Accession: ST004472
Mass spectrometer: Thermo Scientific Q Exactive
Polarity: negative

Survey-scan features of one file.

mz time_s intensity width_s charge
635.142 819 3.6e5 10 1
382.100 819 2.6e5 8 -
337.058 819 2.0e5 11 -
235.991 819 2.0e5 13 -
595.203 819 1.9e5 5 -
386.033 820 7.8e5 10 1
199.055 820 5.3e5 10 -
72.993 820 4.2e5 10 -
104.069 820 3.5e5 8 -
267.072 820 2.3e5 10 -
611.144 820 2.1e5 11 -
383.114 820 1.6e5 13 -
196.045 820 1.4e5 10 -
920.243 820 1.2e5 6 -
363.098 820 1.1e5 7 -
268.049 820 1.1e5 7 -
455.097 820 1.0e5 7 -
72.009 821 8.0e5 16 -
147.043 821 5.6e5 7 -
288.066 821 5.3e5 10 -
168.027 821 5.0e5 13 -
130.051 821 2.8e5 16 -
254.078 821 2.8e5 8 -
293.099 821 2.6e5 9 -
315.080 821 2.5e5 9 -
228.049 821 2.5e5 11 -
186.038 821 2.0e5 17 -
120.012 821 1.8e5 10 -
210.088 821 1.6e5 7 -
280.012 821 1.5e5 9 -
475.111 821 1.4e5 11 -
228.099 821 1.4e5 7 -
306.911 821 1.4e5 8 -
129.067 823 5.2e5 8 -
308.992 823 5.0e5 9 -
100.040 823 2.5e5 39 -
127.988 823 2.3e5 10 -
766.107 823 2.2e5 10 1
102.022 823 2.0e5 9 -
106.039 823 1.8e5 20 -
155.046 823 1.6e5 8 -
228.036 823 1.3e5 10 -
114.964 823 1.2e5 15 -
403.148 825 6.1e5 10 -
563.178 825 4.5e5 10 1
275.022 825 4.3e5 10 -
521.131 825 3.9e5 10 1
104.001 825 3.7e5 11 -
245.046 825 2.7e5 11 -
264.966 825 1.6e5 9 -
245.114 825 1.2e5 9 -
399.045 825 1.2e5 7 -
78.958 825 1.1e5 6 -
402.164 825 1.0e5 8 -
303.029 825 1.0e5 9 -
440.132 826 7.4e5 8 1
361.138 826 3.5e5 8 -
276.108 826 3.3e5 10 -
88.988 826 3.1e5 11 -
292.072 826 2.3e5 8 -
563.122 826 2.2e5 6 -
104.070 826 2.1e5 15 -
318.096 826 1.5e5 6 -
114.019 826 1.5e5 15 -
131.981 826 1.4e5 10 -
175.036 826 1.2e5 8 -
331.055 826 1.2e5 6 -
114.964 826 1.1e5 10 -
241.011 826 1.1e5 8 -
142.051 828 3.9e5 10 -
131.090 828 2.0e5 34 -
157.051 828 1.9e5 8 -
123.902 828 1.6e5 8 -
414.093 830 2.8e5 8 -
336.050 830 2.6e5 8 -
104.002 830 1.9e5 10 -
132.079 830 1.4e5 10 -
112.985 830 1.0e5 10 -
312.025 831 6.4e5 8 -
198.017 831 5.4e5 10 -
184.001 831 4.0e5 10 -
353.077 831 3.8e5 10 -
112.937 831 3.4e5 7 -
244.022 831 2.8e5 12 -
203.067 831 2.1e5 12 -
258.038 831 1.7e5 10 -
180.078 831 1.6e5 7 -
335.065 831 1.5e5 7 -
136.088 831 1.4e5 8 -
295.994 831 1.4e5 8 -
213.948 831 1.4e5 10 -
120.012 833 5.5e5 7 -
99.926 833 4.0e5 7 -
281.978 833 3.7e5 15 -
117.928 833 3.5e5 7 -
230.007 833 3.4e5 13 -
154.001 833 3.4e5 7 -
155.059 833 3.2e5 8 -
305.543 833 2.9e5 7 -
247.093 833 2.7e5 8 -
169.985 833 2.0e5 23 -
609.083 833 1.6e5 8 -
114.935 833 1.5e5 13 -
410.002 833 1.4e5 10 -
145.098 833 1.3e5 7 -
203.991 833 1.2e5 7 -
644.029 835 8.6e5 10 1
224.165 835 4.8e5 23 1
110.985 835 4.8e5 13 -
612.094 835 4.6e5 8 1
342.070 835 4.4e5 8 -
381.988 835 4.4e5 17 -
272.065 835 3.7e5 10 -
281.107 835 3.7e5 23 -
247.033 835 3.3e5 8 -
365.940 835 3.2e5 13 -
172.001 835 2.9e5 15 -
457.020 835 2.9e5 8 -
650.049 835 2.8e5 10 -
442.009 835 2.7e5 17 -
337.945 835 2.3e5 12 -
243.038 835 2.2e5 15 -
297.060 835 1.7e5 8 -
204.986 835 1.6e5 8 -
301.947 835 1.4e5 13 -
440.047 835 1.3e5 6 -
779.962 835 1.1e5 6 -
239.968 835 9.9e4 8 -
681.985 835 9.9e4 8 -
397.966 836 2.2e5 12 -
742.006 836 2.1e5 8 -
299.989 836 2.0e5 13 -
479.965 836 1.9e5 13 -
379.955 836 1.4e5 12 -
370.042 836 1.4e5 8 -
463.916 836 1.4e5 10 -
495.943 836 1.1e5 8 -
383.985 836 1.1e5 12 -
216.028 838 6.2e5 13 -
134.943 838 4.8e5 16 -
252.892 838 3.3e5 16 -
159.965 838 2.7e5 21 -
444.032 838 2.6e5 13 -
268.947 838 2.1e5 18 -
299.002 838 2.1e5 16 -
542.009 838 1.2e5 10 -
157.932 838 1.2e5 6 -
328.900 838 1.1e5 14 -
346.055 839 8.4e5 16 1
550.877 839 6.6e5 11 1
588.833 839 6.4e5 11 1
252.039 839 6.1e5 13 -
354.925 839 5.8e5 14 -
137.996 839 5.7e5 18 -
686.811 839 5.6e5 10 1
648.852 839 4.6e5 11 1
143.970 839 3.7e5 16 -
646.875 839 3.3e5 10 -
97.977 839 2.8e5 14 -
613.140 839 2.5e5 11 -
394.859 839 2.5e5 14 -
784.786 839 2.3e5 10 -
208.962 839 1.8e5 13 -
160.949 839 1.8e5 16 -
604.864 839 1.7e5 11 -
651.095 839 1.6e5 8 -
296.882 839 1.4e5 16 -
432.558 839 1.3e5 7 -
454.918 839 1.3e5 8 -
189.051 839 1.3e5 8 -
744.852 839 1.2e5 7 -
334.838 839 1.1e5 16 -
353.157 839 1.1e5 6 -
388.911 839 1.0e5 13 -
258.945 839 1.0e5 11 -
292.914 841 8.6e5 8 -
430.844 841 6.4e5 7 -
212.957 841 6.2e5 16 -
171.006 841 5.4e5 11 -
308.795 841 4.7e5 7 -
526.823 841 4.6e5 7 -
232.884 841 4.0e5 7 -
256.947 841 3.9e5 16 -
386.836 841 3.4e5 7 -
97.959 841 3.4e5 8 -
484.813 841 3.3e5 8 -
350.869 841 3.3e5 14 -
134.916 841 3.0e5 8 -
98.964 841 3.0e5 8 -
234.891 841 2.9e5 8 -
624.800 841 2.9e5 8 -
468.782 841 2.4e5 7 -
160.993 841 2.2e5 16 -
528.821 841 2.2e5 7 -
196.935 841 2.1e5 7 -
492.835 841 2.1e5 13 -
528.802 841 2.0e5 7 -
79.957 841 2.0e5 13 -
356.939 841 2.0e5 10 -
274.177 841 2.0e5 11 -
